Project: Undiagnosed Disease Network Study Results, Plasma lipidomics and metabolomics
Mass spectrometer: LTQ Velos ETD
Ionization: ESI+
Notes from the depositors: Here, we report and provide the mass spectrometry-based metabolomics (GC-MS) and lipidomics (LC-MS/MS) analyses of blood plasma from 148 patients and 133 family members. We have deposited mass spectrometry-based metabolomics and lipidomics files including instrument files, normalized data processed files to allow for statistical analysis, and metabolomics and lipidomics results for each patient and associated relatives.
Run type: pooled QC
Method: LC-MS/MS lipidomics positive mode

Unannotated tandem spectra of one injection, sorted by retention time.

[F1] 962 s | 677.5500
184.0733|100
185.0770|29
186.0777|13

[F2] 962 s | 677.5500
184.0637|100
185.0691|33
186.0777|14
659.5795|13

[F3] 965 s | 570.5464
121.0621|4
123.0678|5
135.0540|10
137.1602|5
149.0945|5
207.1290|5
225.1584|44
254.2390|20
271.3351|5
272.2621|100
328.2988|15

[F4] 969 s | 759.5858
184.1190|100
281.0526|7
300.0919|7
373.0782|7
447.6526|8
461.3580|8
475.2614|8
477.3292|7
520.3159|9
526.5201|8
570.6375|14
574.5608|7
594.4605|17
610.5228|10
618.9297|29
634.6101|6
671.0281|8
682.5937|13
698.6423|20
699.8642|37
700.6622|28
701.5812|14
702.9258|8
716.7036|7
741.4677|8
742.4683|10
744.0214|9
749.9745|14

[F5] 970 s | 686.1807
223.0638|59
225.0429|20
266.9988|6
281.0509|47
285.0095|20
297.0828|7
299.0615|44
341.0177|10
355.0698|100
359.0284|10
429.0889|18

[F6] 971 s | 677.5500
184.0734|100
185.0770|28
186.0778|13

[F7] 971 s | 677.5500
184.0384|100
185.0570|37
186.0627|16
659.5655|13

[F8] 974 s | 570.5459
134.9822|4
137.0994|2
149.1285|3
225.1814|23
254.2529|11
271.3114|3
272.2944|53
328.3019|9
496.5187|6
570.5388|100

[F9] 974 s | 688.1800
184.0734|27
207.0329|7
223.0638|82
224.0648|24
225.0571|33
226.0414|8
227.0407|11
266.9999|6
281.0512|55
282.0517|18
283.0480|27
285.0096|16
286.0105|7
287.0069|15
297.0830|6
299.0607|54
300.0623|20
301.0584|38
341.0173|9
343.0167|7
355.0700|76
356.0704|48
357.0680|100
359.0269|7
361.0267|13
429.0911|6
430.0913|9
431.0877|18

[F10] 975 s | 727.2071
184.1513|44
185.2237|9
381.1338|6
543.5045|17
544.7081|5
569.6332|10
667.4241|100
668.5710|45
669.5767|10
708.7192|7
709.6807|18
710.4394|5
718.0594|7

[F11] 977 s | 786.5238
183.9857|3
198.8610|48
497.1847|3
522.3248|3
544.2587|12
632.4978|5
645.4758|2
712.5311|2
726.4883|2
768.5585|3
786.5309|100

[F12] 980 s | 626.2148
149.0449|5
223.0637|32
225.0429|10
266.9997|8
281.0507|25
285.0099|24
299.0615|23
341.0177|18
355.0698|100
359.0284|16
371.1012|5
429.0908|5

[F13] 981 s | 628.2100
149.0449|6
223.0640|35
224.0663|8
225.0583|12
227.0413|7
243.1610|5
276.1903|5
281.0515|24
283.0486|16
285.0094|21
286.0108|8
287.0063|19
299.0614|19
300.0644|8
301.0583|15
341.0143|9
343.0150|15
352.1039|5
355.0698|58
356.0709|27
357.0680|100
359.0330|10
361.0283|13
395.2850|6
431.0867|9
438.8069|5
463.7770|5
465.7581|5

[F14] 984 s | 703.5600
184.0533|100
185.0397|30
186.0273|9
684.5817|5
685.5762|11

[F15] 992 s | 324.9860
109.1418|30
153.1601|30
186.0942|11
219.1809|11
234.2534|4
238.2865|28
240.2681|27
257.2032|5
265.1643|19
267.2194|7
278.3259|71
280.3010|6
294.2006|4
307.2990|100
308.2798|9

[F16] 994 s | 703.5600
184.0315|100
185.0218|35
186.0303|13
685.6442|16

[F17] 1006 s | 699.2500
184.1497|4
426.1688|5
478.3969|7
519.5800|4
611.2552|50
612.2965|100
639.4259|38
640.4369|34
641.3736|8
642.7543|8
651.4291|6
655.5729|6
680.5410|10
681.7504|12

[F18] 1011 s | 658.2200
163.0607|6
237.0793|100
238.0799|31
239.0759|39

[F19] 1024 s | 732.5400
184.0663|100
185.0505|28
186.0617|13
591.6332|10

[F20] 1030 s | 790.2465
149.0449|19
167.0550|4
184.0733|12
221.0838|6
223.0637|15
225.0430|12
237.0794|79
266.9990|12
281.0510|32
285.0098|38
299.0616|33
311.0987|5
341.0179|41
344.9766|5
355.0699|100
359.0286|43
371.1021|5
415.0363|9
429.0890|11

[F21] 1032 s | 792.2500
281.1132|7
299.1802|4
355.0432|8
357.1426|6
371.1081|8
372.0880|5
373.0967|8
429.0811|12
430.1209|11
431.0951|18
445.1148|7
446.1582|6
447.1993|9
503.0992|18
504.1883|18
505.1160|45
521.1444|5
743.0929|100
757.2441|21

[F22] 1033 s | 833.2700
184.1528|100
185.0466|23
186.1166|14
264.3198|5
281.7945|16
356.2206|4
508.6050|30
718.5872|4
772.7039|6
773.8716|12
774.7451|16
775.9750|9
787.6287|16

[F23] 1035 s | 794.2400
184.0732|100
185.0772|14
237.0787|5
355.0699|4
357.0678|9

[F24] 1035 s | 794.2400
184.0205|26
185.0519|8
282.0657|4
283.1166|9
356.1260|6
357.0890|7
372.1576|5
373.0661|8
375.1700|4
429.0403|6
430.0837|5
431.1329|24
432.0994|10
433.0316|14
446.1133|4
447.0391|13
448.1284|6
503.1610|5
504.1657|7
505.0866|31
506.1450|15
507.1386|28
523.1024|7
735.5166|6
743.7892|11
745.0509|100
759.1204|28

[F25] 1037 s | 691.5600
184.0025|100
185.0215|34
186.0026|13
673.5579|15

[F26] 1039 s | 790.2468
149.0448|17
184.0731|34
221.0840|5
223.0636|12
225.0429|13
237.0792|64
266.9988|9
281.0510|32
285.0098|34
299.0616|31
341.0174|35
355.0697|100
359.0286|42
371.1015|5
415.0348|9
429.0879|9

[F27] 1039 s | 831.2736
184.0959|100
185.1917|5
250.3008|22
251.0461|5
490.4565|7
507.4209|7
679.5870|6
711.6257|8
771.5707|35
772.6724|30

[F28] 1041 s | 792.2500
184.0800|100
281.0051|4
355.1696|6
356.1440|4
357.0680|6
371.1065|5
372.0939|5
373.0352|8
429.1553|10
430.2105|5
431.1740|12
445.0921|5
446.2978|5
447.2115|9
503.0843|15
504.1396|17
505.1775|39
521.2186|9
741.7736|8
743.1258|70
757.1814|21

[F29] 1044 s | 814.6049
90.0843|6
92.8669|5
99.1387|6
146.9818|49
157.1834|6
184.0732|96
223.0105|5
251.1767|5
411.4275|6
480.3686|6
513.2485|6
568.8708|6
609.4924|21
631.4690|100
681.9784|6
688.4936|7
785.5279|7

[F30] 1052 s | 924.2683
149.0447|18
207.0330|5
221.0845|7
223.0642|14
225.0425|13
266.9998|16
281.0512|29
285.0096|44
299.0612|31
341.0176|48
344.9761|5
355.0697|100
359.0281|49
371.0997|6
415.0349|7
429.0895|14

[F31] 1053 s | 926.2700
281.0915|6
341.1140|4
355.0437|22
356.0515|12
357.0164|16
371.0553|12
372.1316|8
373.0307|6
429.0037|31
430.0692|26
431.0539|38
445.0388|8
446.1850|6
447.1498|11
521.1616|5
889.8033|6
891.0942|100

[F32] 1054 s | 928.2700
101.9317|21
141.9356|22
149.0451|45
285.0079|53
286.0067|28
324.9813|21
341.0182|28
343.0160|37
355.0686|69
357.0695|100
359.0009|29
373.9399|23
418.3609|25
463.6573|23
553.9474|30
674.6814|31
847.9935|24
909.9550|25
919.9348|24

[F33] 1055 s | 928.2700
283.0139|6
343.0011|7
354.9706|16
356.0837|14
356.9981|22
358.0098|8
359.1469|4
371.0846|9
372.0891|6
373.1133|15
374.1499|5
429.0225|22
430.0723|23
431.1050|47
432.0626|19
433.0723|20
445.2346|4
446.2749|8
447.1645|11
506.1078|5
655.1370|5
891.5907|9
892.5510|21
893.2571|100

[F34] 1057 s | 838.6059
653.6922|12
753.4935|6
778.6422|60
779.6769|14
780.6595|100

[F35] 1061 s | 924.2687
146.9817|5
149.0448|10
221.0863|5
223.0643|12
225.0428|9
254.7584|4
266.9987|5
270.8814|4
281.0508|21
285.0107|27
299.0614|20
341.0172|33
348.2371|4
355.0702|100
359.0277|37
429.0873|11
435.7892|4
581.4590|5
675.5396|5
820.4291|4
878.1369|4

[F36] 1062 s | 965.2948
349.7942|5
708.2671|16
777.7759|8
780.6949|8
782.5596|100
804.6202|25
805.8868|38
806.6556|63
820.5540|10
828.9524|31
829.5966|7
833.8625|4
877.6129|8
879.7534|16
880.5738|51
882.6533|8
883.5188|15
888.5381|34
947.5392|21
948.8617|14

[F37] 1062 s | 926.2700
281.1051|5
299.2072|4
342.8931|9
355.1182|18
356.0291|14
357.0694|12
371.0903|11
373.0809|9
429.1541|33
430.0580|18
431.0524|36
445.0928|11
446.1362|8
447.1624|14
504.1675|5
505.1356|5
521.1848|5
576.9263|4
652.9778|6
805.3577|5
890.1117|25
891.1432|100

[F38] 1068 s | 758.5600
184.0260|100
185.0000|28
186.0128|11

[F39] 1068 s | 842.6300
502.4088|7
518.4034|5
783.5286|18
784.5865|72
804.5450|100
805.5412|19

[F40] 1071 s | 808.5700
184.0814|100
185.0431|19
624.5854|5
747.5579|7
748.5515|34
749.5613|11

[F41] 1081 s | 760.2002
124.9998|4
184.0734|100
185.0771|32
186.0778|25
223.0639|33
225.0431|14
266.9990|7
281.0511|31
285.0097|26
299.0617|31
341.0183|10
355.0700|75
359.0281|9
429.0891|7

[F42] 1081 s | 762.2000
149.0450|8
184.0734|28
223.0639|67
224.0644|14
225.0464|25
226.0437|6
227.0392|8
266.9991|9
281.0509|54
282.0517|16
283.0488|22
285.0098|35
286.0103|13
287.0068|19
299.0615|53
300.0633|15
301.0596|24
341.0171|10
343.0150|9
355.0700|100
356.0709|52
357.0682|88
359.0278|17
360.0293|9
361.0270|12
429.0887|11
431.0864|14
703.4758|8

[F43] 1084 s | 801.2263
183.9985|38
444.1340|8
503.3267|9
520.2963|9
618.5785|6
661.6351|6
672.6523|10
682.4471|7
730.4009|5
741.5084|24
742.4623|100
783.5346|6

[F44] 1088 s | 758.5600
184.0314|100
185.0148|26
186.0096|11

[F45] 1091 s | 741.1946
184.0500|13
599.5490|100
600.5565|93
725.1653|25

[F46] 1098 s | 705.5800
184.0732|100
185.0769|25
186.0776|10

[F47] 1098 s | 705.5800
184.0588|100
185.0598|31
186.0730|10
687.6611|12

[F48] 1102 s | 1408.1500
703.5816|82
704.5608|100
705.5679|21
718.6290|5
886.6401|56
887.6388|85
888.6545|22

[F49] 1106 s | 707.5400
184.0195|100
185.0204|22
186.0091|12
689.5893|4

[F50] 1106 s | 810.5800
124.9998|4
184.0733|100
185.0770|28
186.0778|20

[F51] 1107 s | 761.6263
183.9461|87
372.2806|44
373.1233|12
429.0697|50
430.1202|15
431.1411|53
432.0123|23
462.8599|20
478.4338|12
523.4592|12
561.3432|16
579.3032|20
599.5611|15
607.5167|17
609.8641|18
620.6082|11
621.6576|35
633.9436|44
637.3918|25
638.6165|26
647.2884|15
654.1172|12
669.9395|68
703.6183|33
719.6072|16
732.7874|60
743.5242|100
744.3650|30
